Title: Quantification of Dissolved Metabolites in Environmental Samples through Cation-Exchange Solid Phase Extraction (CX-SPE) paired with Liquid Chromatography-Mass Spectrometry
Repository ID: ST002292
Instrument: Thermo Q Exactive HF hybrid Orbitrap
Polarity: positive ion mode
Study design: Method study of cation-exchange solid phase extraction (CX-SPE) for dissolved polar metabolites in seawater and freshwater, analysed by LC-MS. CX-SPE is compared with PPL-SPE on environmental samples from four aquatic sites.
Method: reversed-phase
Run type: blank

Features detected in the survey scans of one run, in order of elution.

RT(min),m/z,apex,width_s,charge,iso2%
1.45,99.014,7.9e4,4,-,-
1.45,139.042,6.2e4,2,-,-
1.46,180.102,1.7e5,5,-,-
1.46,142.086,1.2e5,5,-,-
1.46,162.055,1.0e5,5,-,-
1.47,183.149,1.2e5,3,-,-
1.47,157.086,1.1e5,10,-,-
1.47,180.065,7.1e4,5,-,-
1.47,130.065,3.4e5,4,1,-
1.47,110.522,1.4e5,10,-,-
1.47,217.061,1.3e5,4,-,-
1.47,174.066,1.0e5,2,-,-
1.47,185.117,6.4e4,4,-,-
1.48,155.118,2.2e5,3,-,-
1.48,135.055,1.7e5,3,-,-
1.48,208.133,8.7e4,5,-,-
1.48,109.065,1.1e5,17,-,-
1.48,125.060,1.1e5,6,-,-
1.48,223.011,6.6e4,19,-,-
1.48,198.055,6.2e4,4,-,-
1.49,126.055,1.0e5,6,-,-
1.49,151.087,6.7e4,3,-,-
1.50,128.107,3.8e5,3,-,-
1.51,188.563,2.1e5,14,-,-
1.51,152.071,1.4e5,4,-,-
1.52,196.154,7.5e4,3,-,-
1.53,138.055,2.2e5,4,-,-
1.53,179.128,1.9e5,3,-,-
1.53,197.100,1.3e5,3,-,-
1.53,201.110,1.1e5,3,-,-
1.53,183.113,8.8e4,3,-,-
1.53,224.186,1.1e5,3,-,-
1.54,154.050,8.4e4,10,-,-
1.54,171.055,8.8e4,5,-,-
1.55,186.066,1.0e5,4,-,-
1.55,147.102,9.4e4,3,-,-
1.55,183.149,8.8e4,2,-,-
1.56,181.084,7.3e4,3,-,-
1.56,131.107,2.7e5,3,-,-
1.56,117.091,1.8e5,3,-,-
